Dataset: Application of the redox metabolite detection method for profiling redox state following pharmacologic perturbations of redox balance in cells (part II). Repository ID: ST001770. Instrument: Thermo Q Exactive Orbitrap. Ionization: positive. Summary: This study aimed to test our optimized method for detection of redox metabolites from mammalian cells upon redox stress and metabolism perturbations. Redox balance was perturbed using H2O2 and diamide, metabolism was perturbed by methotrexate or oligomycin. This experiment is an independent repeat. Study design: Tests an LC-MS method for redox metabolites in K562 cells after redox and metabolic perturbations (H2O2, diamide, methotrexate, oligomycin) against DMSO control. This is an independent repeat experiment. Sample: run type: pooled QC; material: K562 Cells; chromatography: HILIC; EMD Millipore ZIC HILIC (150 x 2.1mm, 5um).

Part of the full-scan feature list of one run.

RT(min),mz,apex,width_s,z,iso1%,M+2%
17.90,273.960,9.2e4,258,-,-,-
17.90,192.168,3.2e4,37,-,-,-
17.90,170.118,2.9e4,31,-,-,-
17.90,175.981,2.9e4,22,-,-,-
17.90,223.980,2.7e4,15,-,-,-
17.94,174.001,7.8e4,193,-,-,-
17.94,198.962,6.4e4,206,-,-,-
17.94,100.039,3.5e4,11,-,-,-
17.94,116.107,3.4e4,44,-,-,-
17.94,112.076,3.0e4,50,-,-,-
17.94,182.190,2.8e4,28,-,-,-
17.98,239.128,2.9e4,18,-,-,-
17.98,181.979,2.9e4,13,-,-,-
18.01,219.983,1.3e5,219,-,-,-
18.01,376.060,4.3e4,92,-,-,-
18.01,224.164,3.6e4,61,-,-,-
18.01,102.091,3.4e4,20,-,-,-
18.01,74.060,3.3e4,44,-,-,-
18.01,123.080,3.3e4,18,-,-,-
18.01,183.149,2.8e4,18,-,-,-
18.01,114.066,2.8e4,55,-,-,-
18.05,257.153,6.7e4,99,-,-,-
18.05,212.084,5.1e4,28,-,-,-
18.05,117.091,4.4e4,92,-,-,-
18.05,367.295,4.3e4,20,-,-,-
18.05,141.139,3.5e4,46,-,-,-
18.05,186.149,3.1e4,20,-,-,-
18.05,126.055,3.0e4,46,-,-,-
18.05,365.207,3.0e4,46,-,-,-
18.05,230.175,3.0e4,50,-,-,-
18.05,286.212,2.9e4,9,-,-,-
18.05,247.165,2.8e4,28,-,-,-
18.05,122.006,2.8e4,33,-,-,-
18.05,324.217,2.7e4,33,-,-,-
18.09,115.123,4.4e4,144,-,-,-
18.09,252.123,3.7e4,33,-,-,-
18.09,340.915,3.2e4,15,-,-,-
18.09,760.218,2.9e4,13,-,-,-
18.12,139.018,5.5e4,9,-,-,-
18.12,185.154,3.2e4,48,-,-,-
18.12,158.118,3.1e4,18,-,-,-
18.12,312.228,2.8e4,26,-,-,-
18.16,90.091,4.4e4,127,-,-,-
18.16,227.200,3.1e4,15,-,-,-
18.16,212.164,3.0e4,33,-,-,-
18.16,128.082,3.0e4,22,-,-,-
18.16,320.896,2.8e4,9,-,-,-
18.20,196.967,7.2e4,182,-,-,-
18.20,169.086,3.5e4,50,-,-,-
18.20,334.873,3.2e4,22,-,-,-
18.20,200.938,2.8e4,33,-,-,-
18.23,296.926,1.7e5,272,-,-,-
18.23,300.923,4.2e4,127,-,-,-
18.23,135.080,4.0e4,101,-,-,-
18.23,144.043,3.6e4,18,-,-,-
18.23,215.157,3.4e4,57,-,-,-
18.23,238.898,3.0e4,11,-,-,-
18.23,198.906,2.9e4,24,-,-,-
18.27,253.179,4.7e4,177,-,-,-
18.27,193.134,4.3e4,50,-,-,-
18.27,112.087,4.2e4,31,-,-,-
18.27,120.972,3.7e4,66,-,-,-
18.27,183.149,3.5e4,13,-,-,-
18.27,194.154,3.0e4,18,-,-,-
18.27,100.039,2.9e4,20,-,-,-
18.27,215.094,2.7e4,15,-,-,-
18.31,239.128,2.9e4,13,-,-,-
18.34,300.201,3.1e4,13,-,-,-
18.38,183.939,4.9e4,24,-,-,-
18.38,177.148,4.5e4,296,-,-,-
18.38,222.965,3.9e4,20,-,-,-
18.38,128.071,3.1e4,59,-,-,-
18.38,286.212,2.8e4,11,-,-,-
18.38,213.185,2.7e4,9,-,-,-
18.38,229.235,2.7e4,11,-,-,-
18.41,178.969,1.0e5,140,-,-,-
18.41,278.928,8.7e4,147,-,-,-
18.41,214.939,6.6e4,107,-,-,-
18.41,291.640,5.9e4,37,-,-,-
18.41,185.940,5.8e4,24,-,-,-
18.41,139.018,5.5e4,7,-,-,-
18.41,212.085,5.1e4,35,-,-,-
18.41,153.051,4.3e4,44,-,-,-
18.41,212.105,4.3e4,9,-,-,-
18.41,170.118,4.1e4,20,-,-,-
18.41,195.983,4.1e4,101,-,-,-
18.41,192.138,4.0e4,46,-,-,-
18.41,126.055,4.0e4,9,-,-,-
18.41,220.897,4.0e4,24,-,-,-
18.41,185.117,3.9e4,195,-,-,-
18.41,126.103,3.7e4,68,-,-,-
18.41,223.980,3.6e4,11,-,-,-
18.41,340.882,3.6e4,9,-,-,-
18.41,211.108,3.1e4,24,-,-,-
18.41,158.137,3.0e4,20,-,-,-
18.41,180.102,3.0e4,18,-,-,-
18.41,100.076,2.9e4,31,-,-,-
18.41,198.112,2.8e4,13,-,-,-
18.41,260.880,2.7e4,15,-,-,-
18.45,145.170,4.0e4,59,-,-,-
18.45,130.086,3.6e4,74,-,-,-
18.45,285.183,3.6e4,11,-,-,-
18.45,447.346,3.4e4,44,-,-,-
18.45,89.060,3.3e4,46,-,-,-
18.45,156.138,3.0e4,22,-,-,-
18.45,122.071,2.8e4,9,-,-,-
18.45,131.107,2.8e4,20,-,-,-
18.49,200.951,1.3e5,81,-,-,-
18.49,122.006,3.1e4,20,-,-,-
18.49,181.122,3.1e4,22,-,-,-
18.49,141.139,2.8e4,46,-,-,-
18.52,256.263,3.3e4,63,-,-,-
18.52,142.006,3.1e4,15,-,-,-
18.52,186.149,3.0e4,28,-,-,-
18.52,312.228,3.0e4,15,-,-,-
18.52,117.139,3.0e4,9,-,-,-
18.52,254.994,2.8e4,24,-,-,-
18.52,136.076,2.7e4,15,-,-,-
18.56,119.040,1.4e5,160,-,-,-
18.56,220.938,6.8e4,171,-,-,-
18.56,338.894,6.2e4,184,-,-,-
18.56,340.915,3.5e4,26,-,-,-
18.56,102.091,3.3e4,28,-,-,-
18.56,199.996,2.9e4,70,-,-,-
18.56,158.081,2.8e4,28,-,-,-
18.60,284.920,8.5e4,48,-,-,-
18.60,362.897,7.7e4,77,-,-,-
18.60,300.910,6.0e4,66,-,-,-
18.60,226.097,3.4e4,11,-,-,-
18.60,239.128,3.0e4,9,-,-,-
18.63,611.184,4.0e4,74,-,-,-
18.67,98.984,7.6e4,37,-,-,-
18.67,198.112,3.6e4,22,-,-,-
18.67,322.878,3.2e4,15,-,-,-
18.67,158.118,3.1e4,31,-,-,-
18.71,266.922,5.3e4,31,-,-,-
18.71,136.105,3.1e4,24,-,-,-
18.71,201.160,2.9e4,9,-,-,-
18.71,144.065,2.8e4,9,-,-,-
18.74,136.950,7.0e4,77,-,-,-
18.74,113.060,3.2e4,31,-,-,-
18.74,448.363,3.0e4,9,-,-,-
18.78,240.943,5.9e4,53,-,-,-
18.78,306.915,4.8e4,15,-,-,-
18.78,240.930,4.7e4,44,-,-,-
18.78,127.075,3.9e4,295,-,-,-
18.78,366.869,3.1e4,15,-,-,-
18.78,207.159,3.0e4,20,-,-,-
18.78,247.226,2.8e4,15,-,-,-
18.82,206.943,1.6e5,61,-,-,-
18.82,186.912,1.6e5,20,-,-,-
18.82,186.944,1.3e5,39,-,-,-
18.82,306.902,9.6e4,15,-,-,-
18.82,226.936,9.4e4,15,-,-,-
18.82,280.935,8.9e4,13,-,-,-
18.82,292.908,6.9e4,20,-,-,-
18.82,280.911,6.4e4,42,-,-,-
18.82,358.880,6.3e4,20,-,-,-
18.82,272.915,5.9e4,20,-,-,-
18.82,157.122,4.4e4,129,-,-,-
18.82,264.901,4.4e4,9,-,-,-
18.82,330.873,3.6e4,9,-,-,-
18.82,242.914,3.2e4,9,-,-,-
18.82,346.882,2.8e4,13,-,-,-
18.85,266.897,1.3e5,15,-,-,-
18.85,316.904,5.7e4,15,-,-,-
18.85,398.873,4.7e4,33,-,-,-
18.85,438.858,4.6e4,11,-,-,-
18.85,460.840,4.0e4,9,-,-,-
18.85,140.107,3.1e4,15,-,-,-
18.85,204.922,3.0e4,9,-,-,-
18.85,250.891,2.7e4,9,-,-,-
18.85,181.122,2.7e4,17,-,-,-
18.89,332.868,7.7e4,13,-,-,-
18.89,250.051,7.1e4,15,-,-,-
18.89,586.786,5.7e4,13,-,-,-
18.89,464.844,5.5e4,15,-,-,-
18.89,480.822,5.4e4,13,-,-,-
18.89,398.840,4.4e4,13,-,-,-
18.89,74.060,2.8e4,26,-,-,-
18.93,498.831,1.6e5,35,-,-,-
18.93,482.823,6.0e4,20,-,-,-
18.93,652.757,5.9e4,15,-,-,-
18.93,676.767,5.0e4,11,-,-,-
18.93,828.714,5.0e4,11,-,-,-
18.93,752.762,4.6e4,11,-,-,-
18.93,668.779,4.4e4,9,-,-,-
18.93,447.347,4.1e4,15,-,-,-
18.96,698.765,1.6e5,28,-,-,-
18.96,656.777,9.5e4,20,1,47,-
18.96,626.789,7.9e4,28,-,-,-
18.96,637.778,7.9e4,30,-,-,-
18.96,261.121,6.7e4,50,-,-,-
18.96,690.761,6.6e4,13,-,-,-
18.96,497.855,5.1e4,26,-,-,-
18.96,140.068,4.6e4,28,-,-,-
18.96,763.750,4.5e4,11,-,-,-
18.96,153.127,4.4e4,247,-,-,-
18.96,467.843,3.9e4,9,-,-,-
18.96,611.183,3.8e4,13,-,-,-
18.96,588.785,2.7e4,11,-,-,-
18.96,624.788,2.7e4,9,-,-,-
19.00,175.119,1.1e5,48,-,-,-
19.00,171.100,5.3e4,114,-,-,-
19.00,806.730,5.2e4,35,-,-,-
19.00,934.677,4.9e4,35,-,-,-
19.00,689.771,4.8e4,11,-,-,-
19.00,136.062,3.5e4,13,-,-,-
19.00,185.154,3.4e4,11,-,-,-
19.00,192.138,3.0e4,9,-,-,-
19.03,738.811,1.5e5,28,-,-,-
19.03,603.819,1.2e5,24,-,-,-
19.03,687.801,1.1e5,24,-,-,-
19.03,466.841,9.9e4,28,-,-,-
19.03,656.802,9.8e4,24,-,-,-
19.03,928.757,9.0e4,28,-,-,-
19.03,354.895,8.4e4,28,-,-,-
19.03,886.765,8.0e4,20,-,-,-
19.03,769.811,5.8e4,26,-,-,-
19.03,910.720,5.8e4,26,-,-,-
19.03,815.747,5.7e4,20,-,-,-
19.03,710.764,4.9e4,22,-,-,-
19.03,398.885,4.7e4,35,-,-,-
19.07,128.958,1.7e5,17,-,-,-
19.07,358.892,1.5e5,30,-,-,-
19.07,760.792,1.4e5,24,-,-,-
19.07,742.756,1.4e5,28,-,-,-
19.07,605.792,1.3e5,24,-,-,-
19.07,707.810,1.2e5,20,-,-,-
19.07,623.828,1.2e5,26,-,-,-
19.07,844.774,1.2e5,24,-,-,-
19.07,822.792,1.2e5,26,-,-,-
19.07,718.802,1.1e5,22,-,-,-
19.07,634.820,1.1e5,24,-,-,-
19.07,581.838,1.1e5,24,-,-,-
19.07,128.948,1.1e5,20,-,-,-
19.07,420.866,1.0e5,30,-,-,-
19.07,645.810,9.9e4,20,-,-,-
19.07,128.946,9.5e4,9,-,-,-
19.07,855.765,9.4e4,20,-,-,-
19.07,519.839,9.2e4,26,-,-,-
19.07,954.683,9.2e4,26,-,-,-
19.07,771.782,9.0e4,22,-,-,-
19.07,729.793,8.9e4,26,-,-,-
19.07,296.051,8.8e4,17,-,-,-
19.07,548.865,8.8e4,30,-,-,-
19.07,643.838,8.7e4,24,-,-,-
19.07,601.847,8.6e4,26,-,-,-
19.07,709.784,8.4e4,22,-,-,-
19.07,594.801,8.4e4,26,-,-,-
19.07,539.847,8.2e4,24,-,-,-
19.07,678.769,8.0e4,15,-,-,-
19.07,824.766,8.0e4,11,-,-,-
19.07,751.773,7.9e4,22,-,-,-
19.07,870.701,7.2e4,26,-,-,-
19.07,793.765,7.1e4,22,-,-,-
19.07,950.738,7.0e4,24,-,-,-
19.07,711.755,6.7e4,24,-,-,-
19.07,700.766,6.7e4,30,-,-,-
19.07,932.702,6.5e4,24,-,-,-
19.07,835.756,6.4e4,22,-,-,-
19.07,727.820,6.3e4,24,-,-,-
19.07,917.766,6.1e4,22,-,-,-
19.07,908.747,6.0e4,17,-,-,-
19.07,853.791,5.7e4,17,-,-,-
19.07,774.744,5.2e4,30,-,-,-
19.07,674.836,4.9e4,17,-,-,-
19.07,888.740,4.6e4,13,-,-,-
19.07,274.936,4.0e4,11,-,-,-
19.07,528.855,3.3e4,20,-,-,-
19.07,234.930,3.2e4,11,-,-,-
19.07,921.709,3.2e4,13,-,-,-
19.07,316.905,3.0e4,9,-,-,-
19.11,826.739,1.4e5,26,-,-,-
19.11,435.855,1.2e5,30,-,-,-
19.11,833.785,1.1e5,22,-,-,-
19.11,632.847,1.0e5,30,-,-,-
19.11,906.775,9.8e4,28,-,-,-
19.11,716.829,8.9e4,28,-,-,-
19.11,802.783,8.8e4,24,-,-,-
19.11,791.793,8.7e4,26,-,-,-
19.11,740.785,7.9e4,17,-,-,-
19.11,864.783,7.9e4,22,-,-,-
19.11,875.774,6.5e4,26,-,-,-
19.11,252.025,6.2e4,22,-,-,-
19.11,212.936,5.0e4,20,-,-,-
19.11,890.710,4.8e4,28,-,-,-
19.11,425.287,4.7e4,22,-,-,-
19.11,216.066,3.9e4,26,-,-,-
19.11,102.091,3.8e4,9,-,-,-
19.14,128.957,9.6e4,20,-,-,-
19.14,256.059,8.9e4,24,-,-,-
19.14,583.811,7.9e4,26,-,-,-
19.14,217.104,6.7e4,28,-,-,-
19.14,128.914,4.6e4,17,-,-,-
19.14,157.083,3.8e4,13,-,-,-
19.18,499.828,1.4e5,28,-,-,-
19.18,780.801,1.2e5,22,-,-,-
19.18,696.819,1.2e5,22,-,-,-
19.18,667.793,9.7e4,22,-,-,-
19.18,526.883,9.0e4,35,-,-,-
19.18,811.802,7.0e4,22,-,-,-
19.18,866.756,7.0e4,15,-,-,-
19.18,447.849,6.8e4,35,-,-,-
19.18,625.786,5.9e4,9,-,-,-
19.18,837.727,5.8e4,24,-,-,-
19.18,800.811,5.6e4,15,-,-,-
19.18,877.746,5.5e4,17,-,-,-
19.18,466.857,5.4e4,24,-,-,-
19.18,265.179,5.1e4,72,-,-,-
19.18,477.846,4.6e4,24,-,-,-
19.18,338.341,3.4e4,37,-,-,-
19.22,551.812,1.4e5,35,-,-,-
19.22,665.820,1.2e5,24,-,-,-
19.22,561.828,1.1e5,26,-,-,-
19.22,749.801,1.1e5,26,-,-,-
19.22,550.838,9.8e4,22,-,-,-
19.22,612.837,9.0e4,26,-,-,-
19.22,813.774,8.7e4,22,-,-,-
19.22,685.828,7.2e4,24,-,-,-
19.22,763.750,7.0e4,13,-,-,-
19.22,897.756,6.8e4,22,-,-,-
19.22,848.717,6.8e4,26,-,-,-
19.22,690.761,6.6e4,15,-,-,-
19.22,884.791,4.6e4,22,-,-,-
19.22,185.117,3.2e4,11,-,-,-
19.22,760.217,2.9e4,28,-,-,-
19.22,186.149,2.8e4,15,-,-,-
19.25,531.816,1.6e5,35,-,-,-
19.25,795.734,4.7e4,9,-,-,-
19.25,124.039,2.9e4,11,-,-,-
19.29,657.776,6.9e4,7,-,-,-
19.29,615.796,6.0e4,30,-,-,-
19.29,912.695,5.4e4,33,-,-,-
19.29,142.006,4.3e4,37,-,-,-
19.29,679.769,4.0e4,15,-,-,-
19.29,139.050,3.8e4,13,-,-,-
19.29,785.735,3.7e4,9,-,-,-
19.29,827.724,3.6e4,11,-,-,-
19.29,141.139,3.0e4,13,-,-,-
19.32,584.799,1.3e5,35,-,-,-
19.32,524.836,1.1e5,41,-,-,-
19.32,550.815,1.1e5,41,-,-,-
19.32,604.793,7.0e4,20,-,-,-
19.32,668.779,6.1e4,11,-,-,-
19.32,570.808,5.6e4,13,-,-,-
19.32,780.752,5.4e4,15,-,-,-
19.32,696.771,5.3e4,37,-,-,-
19.32,398.840,4.7e4,13,-,-,-
19.32,482.823,4.5e4,20,-,-,-
19.32,177.113,3.3e4,17,-,-,-
19.32,448.850,3.0e4,13,-,-,-
19.32,116.107,2.9e4,63,-,-,-
19.32,814.763,2.9e4,11,-,-,-
19.32,79.021,2.8e4,22,-,-,-
19.36,418.871,1.4e5,20,-,-,-
19.36,590.808,1.1e5,39,-,-,-
19.36,508.825,5.3e4,11,-,-,-
19.36,740.760,3.4e4,13,-,-,-
19.36,193.133,2.9e4,13,-,-,-
19.40,444.851,1.4e5,20,-,-,-
19.40,352.899,1.1e5,24,-,-,-
19.40,546.794,9.0e4,22,-,-,-
19.40,414.849,8.5e4,24,-,-,-
19.40,343.144,6.3e4,20,-,-,-
19.40,398.872,5.7e4,22,-,-,-
19.40,586.785,5.3e4,13,-,-,-
19.40,438.858,5.2e4,17,-,-,-
19.40,464.844,5.2e4,15,-,-,-
19.40,125.096,5.0e4,278,-,-,-
19.40,676.767,4.8e4,17,-,-,-
19.40,496.820,3.8e4,9,-,-,-
19.40,460.840,3.3e4,13,-,-,-
19.43,268.893,1.4e5,20,-,-,-
19.43,378.905,1.2e5,22,-,-,-
19.43,374.857,1.1e5,22,-,-,-
19.43,652.757,6.4e4,20,-,-,-
19.43,478.836,6.0e4,44,-,-,-
19.43,316.904,5.8e4,17,-,-,-
19.43,242.914,4.4e4,15,-,-,-
19.43,102.091,4.0e4,18,-,-,-
19.43,372.873,3.5e4,13,-,-,-
19.47,226.904,1.6e5,22,-,-,-
19.47,186.912,1.6e5,20,-,-,-
19.47,312.907,1.4e5,50,-,-,-
19.47,308.885,1.3e5,20,-,-,-
19.47,292.908,8.2e4,24,-,-,-
19.47,358.880,6.2e4,22,-,-,-
19.47,272.915,6.1e4,22,-,-,-
19.47,412.866,5.5e4,11,-,-,-
19.47,346.895,4.5e4,15,-,-,-
19.47,372.886,4.1e4,11,-,-,-
19.47,177.055,3.5e4,15,-,-,-
19.47,140.107,3.3e4,35,-,-,-
19.47,74.060,3.3e4,15,-,-,-
19.47,204.922,3.2e4,9,-,-,-
19.47,158.118,3.2e4,13,-,-,-
19.47,123.080,3.1e4,28,-,-,-
19.47,120.972,3.0e4,11,-,-,-
19.47,156.077,3.0e4,13,-,-,-
